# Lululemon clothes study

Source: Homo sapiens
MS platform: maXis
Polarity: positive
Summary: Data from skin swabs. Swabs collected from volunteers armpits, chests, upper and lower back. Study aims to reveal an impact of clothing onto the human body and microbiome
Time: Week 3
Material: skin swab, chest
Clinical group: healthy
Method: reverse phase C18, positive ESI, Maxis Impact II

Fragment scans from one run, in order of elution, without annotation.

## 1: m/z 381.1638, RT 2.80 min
94.0708 5
121.0468 6
125.0929 9
131.0520 5
136.0736 5
141.0667 6
155.1039 5
171.0913 5
173.0452 5
182.0829 5
191.0533 8
275.1433 5
323.2007 5
327.1372 11
328.1335 6
337.1315 5
345.0611 5
345.1446 37
345.2091 7
346.1390 12
363.0904 6
363.1576 49
364.1555 12
364.2044 6
366.2062 5
373.1443 5
379.1990 6
381.1664 100

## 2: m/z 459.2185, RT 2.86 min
107.0775 10
129.0717 12
158.0840 11
165.0683 10
181.0490 56
182.0553 10
187.1784 10
199.0633 17
205.0988 12
225.0854 11
234.1075 12
238.0946 11
241.1067 100
241.1774 11
242.1041 16
257.0677 14
269.1775 14
277.1027 13
282.0842 11
283.1455 10
286.1155 10
301.0807 10
311.1887 10
317.1824 11
347.1882 10
393.2232 10
404.1060 10
409.1579 11

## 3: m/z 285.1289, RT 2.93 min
105.0164 24
113.0606 23
133.1004 24
138.0952 24
147.0806 16
156.0056 22
167.1060 21
169.0837 20
173.0977 21
184.9697 16
199.0604 16
202.0753 17
206.0895 19
207.0741 22
207.1028 17
209.0792 14
223.0999 16
231.1368 16
233.1455 16
234.1713 19
249.1313 16
249.1879 23
251.1267 19
267.1372 20
267.1684 16
268.2795 15
283.1319 16
285.1318 100

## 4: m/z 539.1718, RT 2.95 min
181.0505 43
184.0421 17
196.0907 18
198.1205 26
199.0634 27
209.0449 16
214.0908 16
234.0832 17
241.1002 17
241.1343 17
267.1557 100
267.1915 17
270.1456 24
293.1394 16
297.1305 20
303.1266 20
309.1756 17
320.2294 20
325.0621 17
343.1036 26
358.1307 18
381.0961 17
407.0822 16
431.0965 19
449.1652 18
455.1615 17
469.1952 18
515.1481 18

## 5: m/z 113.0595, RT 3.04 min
95.0846 7
113.0598 100

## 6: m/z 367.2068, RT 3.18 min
99.0447 19
109.0752 21
111.0789 23
113.0584 19
135.0789 19
161.0932 19
165.0937 21
185.1160 30
195.1155 18
197.1934 20
199.1474 19
208.0409 24
208.0696 27
209.1252 18
219.1258 20
249.0569 21
273.9917 18
291.1530 20
305.1404 20
310.1318 21
313.1940 21
328.0774 19
334.1799 18
349.2028 26
350.1977 32
365.1556 19
365.1957 54
367.2096 100

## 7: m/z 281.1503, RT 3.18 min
105.0695 63
121.0661 88
137.0954 49
153.0522 56
165.1321 71
166.0880 54
170.0769 71
177.0422 51
187.1143 59
189.0191 71
191.1084 66
193.1344 63
207.0339 66
213.1125 61
235.1291 49
239.1278 71
245.1521 68
247.1329 59
247.1674 78
250.1853 68
263.0212 54
263.2312 68
264.1205 63
264.1432 90
265.0923 71
265.1401 73
268.1045 100
273.0991 59

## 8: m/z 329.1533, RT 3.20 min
97.0513 11
107.0919 10
120.0582 11
133.0614 14
138.0719 10
157.0681 11
167.1061 11
182.0590 12
192.1507 10
193.0742 10
210.1141 10
211.0763 39
218.1190 11
225.0914 12
229.1028 11
230.0997 11
241.1010 11
243.1267 16
249.1441 10
257.1156 11
267.1035 10
269.1546 11
281.0984 11
287.0528 20
287.1439 11
295.1947 17
312.1360 11
329.1560 100

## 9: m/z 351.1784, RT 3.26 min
95.0895 30
103.0684 28
105.0348 36
107.0424 36
147.0347 30
151.0363 34
159.1178 40
164.0795 34
181.1196 33
182.0615 51
182.0884 31
188.1167 29
195.1017 40
215.1700 43
222.1520 33
237.1087 28
259.1631 30
261.1707 47
265.1443 41
276.2081 31
286.1288 31
296.1526 28
316.1438 30
317.1573 34
333.2014 51
335.1381 33
349.1941 29
351.1776 100

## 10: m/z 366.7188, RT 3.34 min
133.1025 21
137.0952 20
155.0294 21
165.0884 22
168.9695 22
189.0453 49
195.0986 21
196.0873 23
209.0789 41
219.1035 23
233.1268 31
237.1087 25
239.1492 24
251.1258 100
252.1277 32
258.1346 24
271.1212 26
291.1386 28
293.1357 41
309.1685 21
326.0996 23
349.1944 48
358.7028 23
359.1971 27
364.2345 21
365.1188 24
365.1554 26
365.1921 98

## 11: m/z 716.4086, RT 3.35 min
89.0594 25
100.0619 21
155.1087 24
163.0401 19
213.0803 22
223.1292 23
251.1281 23
271.0785 21
276.0687 21
312.1724 20
318.1862 30
323.1180 19
327.0858 22
328.2321 19
350.1288 19
351.2165 20
365.1091 26
367.2083 39
372.1905 26
379.1420 24
387.1800 22
391.2069 20
405.1975 24
443.2534 19
467.2462 21
554.6440 20
688.3679 21
716.4142 100

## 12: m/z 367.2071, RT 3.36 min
89.0614 15
103.0761 8
107.0506 8
133.0832 7
151.0705 7
165.0888 7
165.1296 7
181.0740 8
183.1056 7
195.0878 8
195.1295 8
203.0900 10
213.1155 8
234.1652 8
243.1341 7
251.1260 57
252.1311 13
265.1375 12
288.0724 8
293.1390 12
309.1646 14
310.1684 10
331.1905 14
347.6853 12
348.1806 9
349.1933 9
365.1926 22
367.2087 100
